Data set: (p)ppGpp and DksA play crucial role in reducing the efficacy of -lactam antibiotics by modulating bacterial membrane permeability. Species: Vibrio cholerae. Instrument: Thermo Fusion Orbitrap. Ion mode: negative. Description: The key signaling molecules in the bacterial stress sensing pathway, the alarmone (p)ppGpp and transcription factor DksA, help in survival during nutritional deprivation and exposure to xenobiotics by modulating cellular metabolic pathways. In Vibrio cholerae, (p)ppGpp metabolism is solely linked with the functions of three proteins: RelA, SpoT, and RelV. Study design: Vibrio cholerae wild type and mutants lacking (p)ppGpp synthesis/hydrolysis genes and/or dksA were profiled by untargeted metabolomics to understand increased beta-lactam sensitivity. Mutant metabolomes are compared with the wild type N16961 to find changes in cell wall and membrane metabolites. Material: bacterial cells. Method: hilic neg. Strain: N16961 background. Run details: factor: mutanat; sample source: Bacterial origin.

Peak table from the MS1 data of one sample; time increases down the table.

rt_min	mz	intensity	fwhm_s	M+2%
1.26	363.2026	2.7e4	7	-
1.26	289.1659	2.3e4	16	-
1.26	199.1339	2.3e4	7	-
1.26	317.1970	2.2e4	7	-
1.26	243.1239	2.0e4	9	-
1.26	241.1082	1.9e4	7	-
1.26	139.0035	1.8e4	19	-
1.26	329.1607	1.7e4	7	-
1.26	303.1450	1.6e4	7	-
1.26	345.1556	1.6e4	7	-
1.26	746.4980	1.5e4	9	-
1.26	241.1447	1.5e4	18	-
1.26	357.1921	1.3e4	7	-
1.26	345.1922	1.3e4	7	-
1.26	359.2078	1.2e4	7	-
1.26	259.1189	9.9e3	7	-
1.29	343.1400	5.5e4	5	-
1.29	157.0869	5.1e4	14	-
1.29	333.1112	4.5e4	7	-
1.29	632.4299	3.9e4	7	-
1.29	179.0349	3.6e4	5	-
1.29	717.5289	3.3e4	9	-
1.29	634.4458	3.3e4	7	-
1.29	702.4722	3.2e4	7	-
1.29	742.5397	3.0e4	9	-
1.29	704.4880	2.9e4	7	-
1.29	728.5239	2.8e4	9	-
1.29	173.1182	2.7e4	9	-
1.29	199.0976	2.6e4	7	-
1.29	437.2675	2.6e4	7	-
1.29	257.1396	2.3e4	9	-
1.29	259.1552	2.3e4	7	-
1.29	730.5034	2.3e4	7	-
1.29	215.0925	2.2e4	5	-
1.29	313.1294	2.2e4	11	-
1.29	187.0975	2.2e4	9	-
1.29	468.2371	2.1e4	5	-
1.29	273.1346	2.0e4	9	-
1.29	315.1815	2.0e4	7	-
1.29	227.1289	2.0e4	9	-
1.29	649.7133	1.9e4	7	-
1.29	492.3099	1.9e4	7	-
1.29	331.1764	1.8e4	9	-
1.29	676.4564	1.8e4	7	-
1.29	217.1082	1.8e4	9	-
1.29	245.1396	1.8e4	7	-
1.29	229.1082	1.8e4	5	-
1.29	287.1502	1.5e4	7	-
1.29	136.0402	1.5e4	16	-
1.29	229.1447	1.5e4	9	-
1.29	127.0763	1.4e4	11	-
1.29	613.2657	1.4e4	7	-
1.29	303.1814	1.4e4	11	-
1.29	213.1132	1.3e4	9	-
1.29	371.2079	1.2e4	7	-
1.29	359.1713	1.2e4	9	-
1.29	343.1764	1.1e4	7	-
1.29	271.1188	1.1e4	7	-
1.29	124.0402	9.4e3	21	-
1.29	313.1658	9.0e3	7	-
1.29	399.2025	8.1e3	11	-
1.32	241.0732	5.2e4	7	-
1.32	500.6578	3.6e4	9	-
1.32	499.6498	3.5e4	9	-
1.32	508.6550	3.5e4	11	-
1.32	224.1657	2.9e4	7	-
1.32	762.4256	2.6e4	11	-
1.32	195.0411	2.4e4	7	-
1.32	172.0978	2.3e4	7	-
1.32	161.0818	2.1e4	7	-
1.32	784.4536	2.0e4	7	-
1.32	145.0504	1.8e4	9	-
1.32	171.0661	1.8e4	11	-
1.32	691.5124	1.4e4	9	-
1.32	760.4099	1.4e4	7	-
1.32	173.0818	1.3e4	9	-
1.32	157.0504	1.1e4	16	-
1.32	171.0298	1.0e4	9	-
1.32	788.4412	1.0e4	12	-
1.32	85.0293	8.7e3	35	-
1.32	139.9754	7.1e3	18	-
1.35	627.4090	4.7e4	7	-
1.35	426.2613	3.8e4	5	-
1.35	338.2452	3.4e4	9	-
1.35	646.3372	3.1e4	5	-
1.35	644.3397	2.7e4	7	-
1.35	513.6654	2.4e4	9	-
1.35	624.4347	2.2e4	12	-
1.35	83.0500	2.1e4	9	-
1.35	509.6633	2.1e4	11	-
1.35	115.0035	2.0e4	16	-
1.35	522.6707	1.8e4	9	-
1.35	462.2613	1.8e4	5	-
1.35	243.1715	1.2e4	18	-
1.35	610.4192	1.2e4	7	-
1.38	232.9755	4.3e4	16	-
1.38	202.9874	3.6e4	14	-
1.38	201.0255	3.4e4	14	-
1.38	129.0192	2.1e4	16	-
1.38	179.0381	1.6e4	34	-
1.38	140.9192	1.2e4	7	-
1.38	142.9171	1.1e4	9	-
1.38	236.9714	1.0e4	16	-
1.38	227.0050	8.8e3	27	-
1.38	140.9860	8.4e3	18	-
1.38	164.0716	7.5e3	21	-
1.38	159.9652	6.5e3	7	-
1.38	190.0543	6.3e3	14	-
1.38	397.2281	5.5e3	7	-
1.41	80.9166	5.5e4	16	-
1.41	157.9941	5.1e4	27	-
1.41	225.1609	3.4e4	11	-
1.41	234.9759	2.4e4	20	-
1.41	143.9155	2.3e4	9	-
1.41	307.0851	2.1e4	7	-
1.41	305.0872	2.1e4	7	-
1.41	185.0091	2.0e4	16	-
1.41	91.0035	1.9e4	21	-
1.41	296.0825	1.8e4	11	-
1.41	228.9991	1.5e4	16	-
1.41	231.9504	1.4e4	7	-
1.41	99.9256	1.3e4	50	-
1.41	112.9878	1.3e4	12	-
1.41	71.0136	1.0e4	27	-
1.41	95.0249	1.0e4	14	-
1.41	184.9857	8.2e3	7	-
1.41	312.7338	8.2e3	7	-
1.41	137.9178	7.9e3	11	-
1.41	346.9283	5.3e3	19	-
1.41	254.9681	5.3e3	9	-
1.44	137.0243	5.6e4	12	-
1.44	118.9306	5.4e4	12	-
1.44	132.9463	5.2e4	21	-
1.44	133.0505	4.8e4	12	-
1.44	356.1037	2.8e4	14	-
1.44	116.9723	2.1e4	16	-
1.44	120.9276	2.0e4	9	-
1.44	160.9412	1.8e4	9	-
1.44	154.8494	1.8e4	12	-
1.44	134.9433	1.6e4	27	-
1.44	152.8513	1.6e4	14	-
1.44	102.9567	1.6e4	9	-
1.44	142.0201	1.5e4	32	-
1.44	300.8694	1.0e4	7	-
1.44	456.1810	8.8e3	7	-
1.44	162.0784	8.2e3	7	-
1.44	271.2281	4.9e3	9	-
1.47	134.0471	3.3e4	27	-
1.47	119.9468	2.1e4	12	-
1.47	342.0881	1.2e4	9	-
1.47	158.9950	1.1e4	20	-
1.47	109.0405	1.1e4	30	-
1.47	192.9586	9.4e3	19	-
1.47	106.0409	8.2e3	12	-
1.47	282.8090	6.2e3	7	-
1.47	135.9023	5.4e3	7	-
1.47	240.9523	5.3e3	7	-
1.47	170.9110	4.8e3	11	-
1.50	96.9696	5.7e4	14	-
1.50	155.0016	5.4e4	32	-
1.50	482.5595	5.1e4	9	-
1.50	259.8164	4.8e4	7	-
1.50	201.8020	3.1e4	9	-
1.50	390.6555	2.6e4	9	-
1.50	392.6530	2.4e4	9	-
1.50	466.5852	2.4e4	9	-
1.50	98.9667	2.1e4	16	-
1.50	540.5181	2.0e4	11	-
1.50	486.5540	1.9e4	9	-
1.50	118.9181	1.6e4	23	-
1.50	538.5217	1.3e4	11	-
1.50	688.3836	1.3e4	7	-
1.50	136.8774	1.2e4	9	-
1.50	690.3806	1.2e4	7	-
1.50	154.8686	1.0e4	11	-
1.50	394.6503	9.4e3	7	-
1.50	157.8626	9.2e3	11	-
1.50	121.9439	7.5e3	11	-
1.50	138.8754	7.4e3	11	-
1.50	234.1582	7.4e3	27	-
1.50	552.4974	7.1e3	9	-
1.50	88.0402	6.8e3	23	-
1.53	406.6296	5.4e4	7	-
1.53	316.7229	5.2e4	9	-
1.53	408.6269	5.1e4	9	-
1.53	247.0097	4.9e4	21	-
1.53	336.6915	4.8e4	9	-
1.53	166.8348	4.6e4	11	-
1.53	480.5623	4.4e4	9	-
1.53	242.7903	3.4e4	7	-
1.53	132.9000	3.4e4	18	-
1.53	318.7201	3.4e4	11	-
1.53	166.8365	3.3e4	9	-
1.53	484.5567	3.3e4	11	-
1.53	556.4919	3.2e4	11	-
1.53	158.8466	3.0e4	9	-
1.53	314.7259	3.0e4	9	-
1.53	137.8917	3.0e4	14	-
1.53	404.6325	2.9e4	9	-
1.53	410.6240	2.8e4	9	-
1.53	155.9110	2.7e4	5	-
1.53	558.4894	2.4e4	9	-
1.53	240.7932	2.3e4	7	-
1.53	96.9220	2.1e4	16	-
1.53	262.7589	2.1e4	9	-
1.53	203.0496	2.0e4	11	-
1.53	554.4947	1.9e4	9	-
1.53	464.5882	1.9e4	7	-
1.53	168.8319	1.9e4	9	-
1.53	630.4249	1.7e4	11	-
1.53	560.4866	1.7e4	7	-
1.53	166.8605	1.7e4	11	-
1.53	478.5649	1.6e4	9	-
1.53	241.1195	1.6e4	9	-
1.53	706.3548	1.6e4	9	-
1.53	170.9968	1.6e4	19	-
1.53	244.7874	1.6e4	9	-
1.53	542.5153	1.5e4	9	-
1.53	320.7174	1.5e4	9	-
1.53	704.3569	1.4e4	11	-
1.53	174.0230	1.4e4	18	-
1.53	231.0446	1.4e4	9	-
1.53	168.8575	1.4e4	9	-
1.53	468.5828	1.4e4	11	-
1.53	117.9285	1.3e4	19	-
1.53	159.8450	1.3e4	9	-
1.53	720.4911	1.3e4	18	-
1.53	138.0559	1.2e4	16	-
1.53	135.9709	1.2e4	25	-
1.53	708.3522	1.2e4	9	-
1.53	412.6214	1.2e4	7	-
1.53	166.8330	9.7e3	12	-
1.53	745.5028	9.3e3	23	-
1.53	93.0344	9.2e3	23	-
1.53	130.0872	9.2e3	32	-
1.53	130.9572	9.0e3	50	-
1.53	121.0405	8.6e3	16	-
1.53	628.4276	8.4e3	9	-
1.53	213.1860	8.0e3	19	-
1.53	241.0831	7.9e3	14	-
1.53	778.2904	6.1e3	7	-
1.53	380.8895	5.9e3	18	-
1.53	192.0336	5.3e3	7	-
1.53	348.9254	5.2e3	14	-
1.56	277.0598	5.3e4	16	36
1.56	222.9681	4.5e4	12	-
1.56	128.8920	4.2e4	12	-
1.56	194.9058	4.2e4	7	-
1.56	115.9205	3.9e4	7	-
1.56	208.9346	3.7e4	9	-
1.56	186.8285	2.9e4	12	-
1.56	166.9837	2.6e4	18	-
1.56	176.0386	2.4e4	18	-
1.56	161.8422	2.1e4	11	-
1.56	181.0506	2.0e4	16	-
1.56	295.0518	1.8e4	16	-
1.56	132.8861	1.7e4	11	-
1.56	210.9316	1.7e4	7	-
1.56	202.9604	1.6e4	14	-
1.56	335.0766	1.6e4	11	-
1.56	100.9334	1.3e4	11	-
1.56	237.8349	1.1e4	7	-
1.56	190.0179	9.9e3	32	-
1.56	326.1878	9.1e3	19	-
1.56	221.9707	9.0e3	14	-
1.56	204.9574	7.8e3	11	-
1.56	245.0603	6.8e3	12	-
1.56	185.1547	5.9e3	18	-
1.56	168.9140	5.0e3	18	-
1.58	144.8695	4.5e4	20	-
1.58	146.8666	4.4e4	18	-
1.58	130.8890	4.4e4	14	-
1.58	345.0610	2.2e4	23	-
1.58	148.8637	1.4e4	14	-
1.58	173.0042	8.9e3	16	-
1.58	227.1038	8.7e3	25	-
1.61	134.8647	1.0e4	30	-
1.61	347.0580	7.9e3	21	-
1.61	159.9391	6.0e3	14	-
1.61	235.8379	6.0e3	9	-
1.61	382.8864	5.0e3	16	-
1.64	110.8998	5.2e4	83	-
1.64	112.8969	4.7e4	80	-
1.64	144.0301	1.2e4	28	-
1.64	987.6570	9.3e3	18	-
1.64	111.0086	8.3e3	32	-
1.64	483.9190	8.2e3	11	-
1.64	178.8430	7.6e3	9	-
1.64	229.1559	6.7e3	12	-
1.67	158.9390	4.4e4	25	-
1.67	785.4739	1.2e4	11	-
1.67	847.4733	9.6e3	14	-
1.67	848.4709	8.7e3	11	-
1.67	449.1740	5.9e3	11	-
1.70	504.6359	9.8e3	16	-
1.70	114.8940	9.0e3	32	-
1.70	176.8433	7.9e3	18	-
1.70	96.0089	5.8e3	25	-
1.70	406.9494	5.0e3	18	-
1.73	950.2438	1.8e4	34	-
1.73	880.3188	8.5e3	18	-
1.73	666.9744	6.5e3	12	-
1.76	374.2388	2.8e4	7	71
1.76	182.0225	1.8e4	21	-
1.76	300.0671	1.7e4	36	-
1.76	506.6330	1.2e4	32	-
1.76	791.3145	6.8e3	20	-
1.76	148.9936	6.6e3	7	-
1.79	166.0509	3.1e4	21	-
1.79	842.7393	1.4e4	57	-
1.79	112.0168	7.9e3	12	-
1.79	146.8755	6.1e3	20	-
1.82	844.9830	2.4e4	34	-
1.82	146.9965	2.1e4	16	-
1.82	843.6512	1.5e4	62	-
1.82	846.3143	1.3e4	59	-
1.85	298.0701	4.6e4	37	-
1.85	116.0038	9.2e3	39	-
1.88	409.2363	2.0e4	20	-
1.88	700.9780	1.3e4	52	-
1.88	841.7409	1.1e4	32	-
1.88	842.3197	1.0e4	36	-
1.88	704.3064	8.5e3	12	-
1.88	924.3491	8.1e3	11	-
1.88	845.2361	7.8e3	18	-
1.91	216.9055	2.0e4	68	-
1.91	949.2456	1.2e4	27	-
1.91	951.2427	1.0e4	14	-
1.91	986.3251	8.9e3	11	-
1.91	168.0665	8.0e3	9	-
1.94	835.6771	1.3e4	50	-
1.94	750.9983	7.2e3	11	-
1.97	163.9021	1.5e4	64	-
1.97	877.7583	1.2e4	16	-
1.97	904.7595	1.1e4	16	-
1.97	981.0130	1.0e4	21	-
2.00	947.5080	2.3e4	48	-
2.00	842.9853	1.7e4	39	-
2.00	944.6795	1.6e4	52	-
2.00	925.0145	1.5e4	44	-
2.00	589.9917	1.3e4	14	-
2.00	988.3215	9.1e3	34	-
2.00	131.0712	7.3e3	11	-
2.03	730.0031	3.2e4	50	-
2.03	873.3420	3.1e4	52	-
2.03	927.0112	2.3e4	52	-
2.03	890.5107	1.9e4	50	-
2.03	930.7623	1.7e4	41	-
2.03	844.3173	1.6e4	64	-
2.03	942.6814	1.4e4	41	-
2.06	478.2942	5.7e4	11	-
2.06	480.6574	3.2e4	43	-
2.06	782.3407	3.0e4	50	-
2.06	675.6683	2.7e4	44	-
2.06	479.9916	2.4e4	53	-
2.06	837.7571	2.1e4	50	-
2.06	606.3288	2.1e4	41	-
2.06	479.3260	1.9e4	52	-
2.06	804.0022	1.9e4	44	-
2.06	695.6657	1.8e4	43	-
2.06	161.9051	1.6e4	68	-
2.06	870.6788	1.5e4	50	-
2.06	728.0060	1.5e4	46	-
2.06	943.7636	1.3e4	43	-
2.06	703.6409	1.2e4	30	-
2.06	505.3015	1.0e4	37	-
2.06	750.3333	9.9e3	16	-
2.06	876.6702	9.9e3	34	-
2.06	875.7613	8.1e3	21	-
2.09	659.9976	3.6e4	48	-
2.09	658.6665	3.5e4	53	-
2.09	481.3230	3.1e4	50	-
2.09	801.3397	2.9e4	43	-
2.09	481.9888	2.8e4	50	-
2.09	444.6563	2.5e4	48	-
2.09	640.3327	2.0e4	41	-
2.09	679.6626	1.8e4	44	-
2.09	568.9959	1.5e4	44	-
2.09	514.9943	1.3e4	46	-
2.09	405.9922	1.2e4	55	-
2.09	850.2584	1.0e4	14	-
2.09	905.2593	1.0e4	16	-
2.09	542.4943	9.5e3	18	-
2.12	785.0033	4.8e4	46	-
2.12	944.5124	4.6e4	52	-
2.12	676.9995	3.8e4	52	-
2.12	551.9941	3.6e4	44	-
2.12	437.4864	3.6e4	41	-
2.12	766.6699	3.3e4	48	-
2.12	764.6727	2.7e4	44	-
2.12	588.6606	2.2e4	39	-
2.12	305.9769	2.1e4	46	-
2.12	604.9977	2.1e4	37	-
2.12	434.4909	2.1e4	43	-
2.12	839.2548	2.0e4	37	-
2.12	300.9843	2.0e4	43	-
2.12	875.3391	1.9e4	57	-
2.12	465.9850	1.9e4	39	-
2.12	701.6438	1.7e4	60	-
2.12	277.4782	1.7e4	41	-
